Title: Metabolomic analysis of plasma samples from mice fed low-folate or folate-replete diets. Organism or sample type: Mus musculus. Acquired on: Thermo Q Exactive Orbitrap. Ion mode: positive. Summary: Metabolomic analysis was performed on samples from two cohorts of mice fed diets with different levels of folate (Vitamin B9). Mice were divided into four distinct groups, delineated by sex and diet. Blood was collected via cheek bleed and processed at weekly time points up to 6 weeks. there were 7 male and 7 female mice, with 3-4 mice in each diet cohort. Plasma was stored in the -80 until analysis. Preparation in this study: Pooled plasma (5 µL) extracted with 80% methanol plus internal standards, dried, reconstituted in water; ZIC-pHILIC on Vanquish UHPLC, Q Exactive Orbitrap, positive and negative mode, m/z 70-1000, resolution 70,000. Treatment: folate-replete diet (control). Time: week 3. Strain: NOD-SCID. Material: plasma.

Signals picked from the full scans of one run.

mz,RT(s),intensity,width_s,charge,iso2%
154.059,541,4.5e5,9,-,-
132.049,541,4.4e5,7,-,-
156.086,541,4.0e5,16,-,-
875.128,541,3.9e5,17,-,-
374.092,541,3.3e5,13,-,-
189.114,541,3.1e5,119,-,-
202.180,541,2.6e5,51,-,-
81.045,541,2.1e5,12,-,-
83.060,543,9.5e5,24,-,-
890.032,543,5.2e5,20,-,-
114.055,543,4.9e5,12,-,-
131.107,543,3.1e5,41,-,-
970.809,544,7.9e5,15,-,-
212.104,544,3.7e5,12,-,-
968.140,545,7.1e5,6,-,-
704.576,545,4.7e5,28,-,-
252.078,545,4.6e5,13,-,-
579.151,545,4.0e5,14,-,-
385.003,545,3.8e5,28,-,-
603.193,545,3.3e5,14,-,-
790.621,545,2.5e5,7,-,-
217.130,546,9.8e5,12,-,-
759.213,546,7.7e5,12,1,-
179.137,546,5.7e5,30,-,-
873.930,546,5.0e5,7,-,-
186.106,546,4.9e5,9,-,-
457.171,546,3.3e5,7,-,-
586.403,546,2.6e5,16,-,-
468.082,546,2.3e5,10,-,-
735.572,546,2.0e5,8,-,-
469.079,547,8.8e5,14,1,-
212.084,547,5.2e5,9,-,-
970.920,547,4.7e5,14,-,-
758.216,547,3.5e5,12,-,-
200.044,547,2.7e5,10,-,-
173.154,547,2.0e5,20,-,-
988.810,548,5.0e5,7,-,-
487.089,548,4.9e5,10,-,-
494.079,548,4.9e5,13,-,-
675.137,548,3.6e5,8,-,-
571.165,548,2.2e5,15,-,-
657.127,548,2.2e5,9,-,-
212.109,548,1.9e5,12,-,-
495.075,550,8.6e5,10,-,-
247.129,550,6.3e5,12,-,-
221.063,550,5.7e5,9,-,-
212.106,550,5.0e5,14,-,-
162.076,550,4.7e5,12,-,-
249.144,550,4.4e5,8,-,-
832.582,550,4.0e5,24,-,-
419.080,550,3.0e5,9,-,-
368.135,550,2.8e5,9,-,-
228.098,550,2.4e5,6,-,-
172.116,550,2.1e5,113,-,-
84.508,550,2.0e5,16,-,-
90.066,550,2.0e5,7,-,-
874.030,550,2.0e5,9,-,-
180.087,551,9.3e5,14,-,-
383.115,551,8.1e5,12,-,-
212.085,551,6.0e5,20,-,-
291.118,551,5.4e5,13,-,-
144.066,551,5.4e5,16,-,-
219.027,551,5.4e5,13,-,-
794.116,551,4.7e5,15,-,-
435.057,551,4.3e5,20,-,-
84.285,551,3.8e5,32,-,-
87.399,551,3.7e5,9,-,-
215.094,551,3.1e5,93,-,-
333.098,551,3.1e5,8,-,-
335.094,551,2.9e5,13,-,-
140.034,551,2.8e5,22,-,-
143.019,551,2.7e5,10,-,-
127.039,551,2.3e5,7,-,-
814.686,551,1.9e5,8,-,-
87.511,551,1.9e5,38,-,-
84.396,551,1.7e5,34,-,-
323.094,552,6.2e5,16,-,-
482.134,552,3.0e5,6,-,-
276.074,552,3.0e5,9,-,-
228.196,552,2.9e5,16,-,-
772.583,552,2.4e5,13,-,-
97.028,552,1.6e5,6,-,-
165.051,552,1.4e5,7,-,-
970.253,553,6.3e5,17,-,-
616.175,553,5.0e5,24,-,-
892.861,553,5.0e5,20,-,-
233.113,553,4.0e5,15,-,-
212.176,553,2.6e5,61,-,-
345.077,553,2.1e5,14,-,-
785.650,553,1.9e5,27,-,-
893.147,554,5.2e5,20,-,-
286.151,554,3.8e5,13,-,-
833.586,554,2.9e5,36,-,-
161.092,554,2.3e5,10,-,-
130.010,555,9.4e5,12,-,-
781.555,555,4.0e5,13,-,-
918.058,555,2.6e5,12,-,-
205.086,555,2.0e5,8,-,-
357.107,557,1.0e6,7,-,-
147.028,557,7.8e5,12,-,-
873.830,557,5.4e5,5,-,-
893.290,557,4.4e5,23,-,-
154.100,557,4.3e5,8,-,-
420.319,557,3.1e5,133,-,-
356.111,557,3.0e5,6,-,-
315.115,558,5.6e5,6,-,-
873.226,558,4.7e5,15,2,-
132.057,558,3.8e5,14,-,-
121.966,558,2.9e5,6,-,-
85.052,558,2.6e5,15,-,-
112.039,558,2.1e5,15,-,-
114.091,559,1.0e6,103,-,-
130.056,559,1.0e6,13,-,-
147.084,559,8.5e5,12,-,-
166.098,559,4.6e5,127,-,-
369.351,559,3.5e5,122,-,-
331.092,559,2.7e5,5,-,-
968.917,560,8.8e5,15,-,-
177.123,560,6.2e5,12,-,-
315.127,560,4.7e5,7,-,-
187.126,560,4.6e5,133,-,-
970.140,560,4.5e5,5,-,-
248.170,560,2.5e5,108,-,-
358.164,561,9.5e5,14,-,-
875.231,561,6.9e5,20,-,-
110.027,561,5.0e5,12,-,-
316.055,561,4.3e5,6,-,-
225.054,561,3.7e5,15,-,-
80.049,561,2.7e5,16,-,-
440.206,561,2.6e5,9,-,-
293.145,562,9.1e5,9,-,-
988.811,562,3.2e5,16,3,-
87.399,562,2.8e5,7,-,-
294.060,562,2.2e5,6,-,-
294.073,562,2.1e5,5,-,-
130.012,563,9.8e5,14,-,-
147.030,563,7.7e5,14,-,-
420.015,563,3.7e5,16,-,-
127.087,563,2.5e5,14,-,-
762.244,563,2.2e5,10,-,-
173.092,565,6.1e5,12,-,-
522.121,565,4.6e5,8,-,-
130.060,565,3.2e5,13,-,-
130.037,565,2.7e5,12,-,-
327.008,566,2.6e5,93,-,-
289.092,566,1.8e5,8,-,-
544.103,566,1.7e5,7,-,-
750.535,567,5.3e5,7,-,-
127.039,567,4.1e5,13,-,-
87.399,567,2.9e5,8,-,-
162.113,567,2.8e5,16,-,-
795.057,567,2.7e5,13,-,-
320.145,567,2.0e5,7,-,-
773.075,568,1.0e6,9,1,38
523.048,568,7.3e5,14,-,-
163.060,568,3.0e5,30,-,-
367.110,568,1.6e5,13,-,-
251.036,569,9.6e5,12,-,-
145.050,569,6.2e5,14,-,-
325.113,569,6.1e5,10,-,-
338.155,569,5.7e5,10,-,-
501.066,569,4.8e5,9,-,-
626.080,569,2.7e5,6,-,-
130.159,569,2.7e5,54,-,-
508.105,569,2.0e5,5,-,-
772.583,569,1.7e5,82,-,-
398.033,570,7.5e5,15,-,-
167.049,570,4.8e5,13,-,-
108.011,570,4.2e5,14,-,-
273.018,570,3.4e5,13,-,-
376.051,570,2.4e5,9,-,-
525.044,570,1.6e5,6,-,-
87.055,572,6.8e5,11,-,-
116.034,572,3.9e5,9,-,-
103.955,572,3.4e5,114,-,-
875.231,572,2.8e5,14,-,-
142.098,572,1.4e5,71,-,-
156.083,572,1.4e5,22,-,-
576.193,573,6.6e5,14,-,-
381.079,573,6.0e5,15,-,-
268.103,573,3.5e5,12,-,-
803.231,573,3.0e5,10,-,-
890.030,573,2.8e5,8,-,-
874.030,573,2.2e5,15,-,-
988.699,573,2.2e5,5,-,-
460.193,573,1.9e5,8,-,-
140.034,573,1.7e5,25,-,-
280.092,573,1.4e5,20,-,-
148.004,574,9.6e5,18,-,-
219.134,574,3.8e5,14,-,-
295.096,574,2.8e5,11,-,-
307.026,574,2.3e5,22,-,-
290.085,574,2.0e5,18,-,-
178.123,574,1.5e5,22,-,-
288.119,575,2.5e5,19,-,-
234.145,575,1.4e5,8,-,-
226.116,576,3.8e5,14,-,-
87.044,576,2.0e5,12,-,-
259.025,576,1.8e5,19,-,-
577.196,576,1.7e5,9,-,-
892.717,576,1.5e5,15,-,-
104.071,577,1.0e6,20,-,-
169.986,577,9.3e5,26,-,-
86.060,577,2.7e5,39,-,-
241.155,577,1.5e5,80,-,-
185.960,577,1.3e5,6,-,-
156.072,577,1.1e5,13,-,-
119.090,577,8.4e4,11,-,-
405.199,579,2.0e5,19,-,-
317.095,579,1.8e5,8,-,-
193.134,579,1.7e5,79,-,-
814.684,579,1.4e5,9,-,-
212.053,579,1.2e5,8,-,-
126.103,580,7.6e5,90,-,-
203.114,580,3.8e5,8,-,-
190.071,580,3.3e5,12,-,-
242.125,580,2.7e5,22,-,-
213.123,580,2.4e5,18,-,-
803.408,580,2.2e5,12,-,-
875.132,580,2.0e5,19,-,-
178.059,580,1.7e5,12,-,-
744.632,580,1.7e5,11,-,-
202.071,581,2.2e5,11,-,-
168.044,581,2.1e5,9,-,-
785.650,581,1.2e5,12,-,-
191.040,582,1.7e5,12,-,-
261.156,582,1.5e5,13,-,-
245.161,583,6.3e5,28,-,-
236.073,583,3.6e5,17,-,-
780.550,583,3.6e5,24,-,-
735.572,583,1.8e5,31,-,-
600.283,583,1.7e5,12,-,-
156.066,583,1.5e5,7,-,-
716.239,583,1.3e5,13,-,-
168.069,585,3.8e5,34,-,-
260.074,585,3.3e5,19,-,-
241.079,585,3.1e5,11,-,-
445.165,585,3.0e5,13,-,-
385.003,585,2.2e5,17,-,-
833.586,585,2.2e5,21,-,-
212.179,585,2.1e5,18,-,-
193.095,585,1.9e5,13,-,-
606.942,585,1.6e5,8,-,-
150.014,586,5.2e5,11,-,-
898.916,586,2.7e5,13,-,-
400.244,586,2.0e5,85,-,-
750.488,586,1.7e5,13,-,-
244.079,586,1.5e5,12,-,-
212.085,587,6.5e5,72,-,-
235.081,587,5.6e5,19,-,-
136.062,587,2.4e5,12,-,-
175.108,587,2.3e5,8,-,-
456.248,587,1.2e5,5,-,-
617.178,587,1.2e5,15,-,-
170.129,587,1.2e5,20,-,-
119.058,587,1.1e5,5,-,-
329.149,588,1.0e6,9,-,-
212.086,588,6.4e5,92,-,-
175.071,588,5.5e5,9,-,-
238.045,588,4.6e5,11,-,-
599.949,588,2.7e5,18,-,-
92.046,588,2.6e5,7,-,-
101.035,588,2.6e5,8,-,-
87.399,588,2.4e5,8,-,-
84.284,588,2.3e5,7,-,-
150.076,588,1.7e5,5,-,-
384.115,588,1.6e5,8,-,-
161.128,588,1.4e5,9,-,-
216.063,589,8.3e5,9,-,-
310.057,589,3.8e5,9,-,-
423.183,589,3.4e5,16,-,-
79.043,589,2.9e5,11,-,-
212.014,589,2.3e5,57,-,-
899.420,589,2.0e5,18,-,-
212.109,589,2.0e5,71,-,-
332.039,589,1.7e5,6,-,-
237.911,589,1.6e5,15,-,-
194.085,590,4.1e5,104,-,-
744.728,590,2.3e5,8,-,-
270.064,590,1.9e5,12,-,-
263.160,590,1.4e5,7,-,-
212.106,592,5.6e5,98,-,-
988.811,592,2.8e5,6,-,-
837.615,592,2.5e5,8,-,-
599.615,592,2.5e5,18,-,-
873.628,593,6.8e5,6,-,-
262.051,593,6.1e5,28,-,-
969.028,593,4.0e5,15,-,-
176.094,593,3.9e5,13,-,-
803.347,593,3.0e5,11,-,-
87.399,593,2.7e5,20,-,-
84.285,593,2.3e5,20,-,-
744.489,593,2.0e5,9,-,-
123.964,593,1.8e5,85,-,-
800.615,593,1.7e5,12,-,-
135.060,593,1.6e5,8,-,-
84.508,593,1.5e5,6,-,-
163.133,593,1.4e5,11,-,-
89.055,594,6.2e5,12,-,-
758.661,594,3.4e5,13,-,-
781.555,594,2.7e5,11,-,-
192.024,594,2.5e5,13,-,-
149.058,594,2.4e5,11,-,-
968.137,594,1.8e5,9,-,-
524.371,594,1.4e5,24,-,-
141.066,595,9.9e5,14,-,-
107.065,595,5.1e5,11,-,-
158.093,595,3.9e5,13,-,-
153.071,595,3.8e5,9,-,-
254.080,595,3.2e5,11,-,-
763.597,595,2.8e5,13,-,-
395.162,595,2.6e5,11,-,-
125.000,595,2.5e5,19,-,-
150.027,595,1.9e5,36,-,-
815.632,595,1.4e5,24,-,-
138.054,595,1.2e5,12,-,-
387.190,596,9.5e5,13,1,-
133.097,596,9.3e5,12,-,-
160.074,596,9.0e5,12,-,-
130.098,596,7.4e5,13,-,-
351.198,596,6.5e5,8,-,-
409.172,596,5.9e5,12,-,-
181.058,596,3.5e5,13,-,-
142.050,596,3.3e5,12,-,-
783.759,596,2.1e5,22,-,-
87.511,596,1.4e5,27,-,-
90.066,596,1.3e5,24,-,-
200.103,597,8.2e5,13,-,-
246.145,597,4.5e5,12,-,-
206.055,597,4.0e5,20,-,-
153.064,597,2.3e5,14,-,-
136.022,597,2.1e5,80,-,-
373.168,597,2.0e5,6,-,-
313.176,597,1.6e5,26,-,-
417.144,597,1.3e5,6,-,-
176.111,599,5.3e5,8,-,-
159.130,599,3.8e5,9,-,-
176.165,599,2.7e5,9,-,-
904.590,599,1.8e5,31,-,-
125.090,599,1.6e5,65,-,-
271.090,599,1.5e5,9,-,-
176.097,600,4.9e5,9,-,-
750.298,600,2.1e5,11,-,-
200.089,600,2.0e5,11,-,-
236.041,600,2.0e5,8,-,-
72.081,600,1.2e5,12,-,-
132.102,600,1.1e5,14,-,-
199.082,601,2.6e5,13,-,-
332.193,601,2.3e5,11,-,-
241.129,601,1.7e5,13,-,-
133.061,601,1.1e5,11,-,-
285.119,602,6.3e5,12,-,-
683.474,602,2.9e5,14,-,-
893.147,602,2.4e5,31,-,-
168.138,602,2.0e5,85,-,-
176.056,602,1.6e5,16,-,-
142.086,602,1.4e5,43,-,-
84.508,602,1.3e5,15,-,-
370.355,602,1.1e5,8,-,-
357.122,603,2.6e5,18,-,-
205.086,603,1.5e5,11,-,-
125.107,603,1.2e5,7,-,-
74.096,605,5.6e5,19,-,-
178.009,605,3.1e5,9,-,-
98.060,605,2.1e5,9,-,-
290.269,605,1.9e5,88,-,-
853.557,605,1.6e5,7,-,-
199.181,605,1.5e5,73,-,-
140.034,605,1.1e5,8,-,-
183.019,606,4.5e5,11,-,-
184.058,606,3.8e5,8,-,-
228.196,606,3.7e5,232,-,-
121.045,606,3.6e5,8,-,-
893.290,606,2.4e5,13,-,-
969.141,606,2.1e5,10,-,-
92.046,607,5.5e5,9,-,-
308.091,607,3.0e5,50,-,-
875.131,607,2.3e5,12,-,-
860.933,607,2.2e5,20,-,-
116.034,607,1.6e5,11,-,-
123.055,607,1.6e5,86,-,-
77.027,607,1.6e5,8,-,-
873.828,607,1.4e5,12,-,-
218.150,607,1.2e5,6,-,-
212.112,607,1.1e5,10,-,-
263.160,608,2.2e5,25,-,-
873.528,608,2.1e5,25,-,-
732.552,608,1.1e5,7,-,-
199.044,608,1.0e5,6,-,-
190.050,608,9.5e4,8,-,-
173.021,609,5.7e5,11,-,-
98.984,609,3.3e5,12,-,-
333.140,609,2.0e5,11,-,-
272.980,609,1.6e5,7,-,-
576.193,609,1.6e5,12,-,-
250.999,609,1.6e5,11,-,-
157.074,609,1.1e5,8,-,-
132.066,609,9.5e4,13,-,-
195.003,610,4.5e5,12,-,-
216.985,610,2.3e5,11,-,-
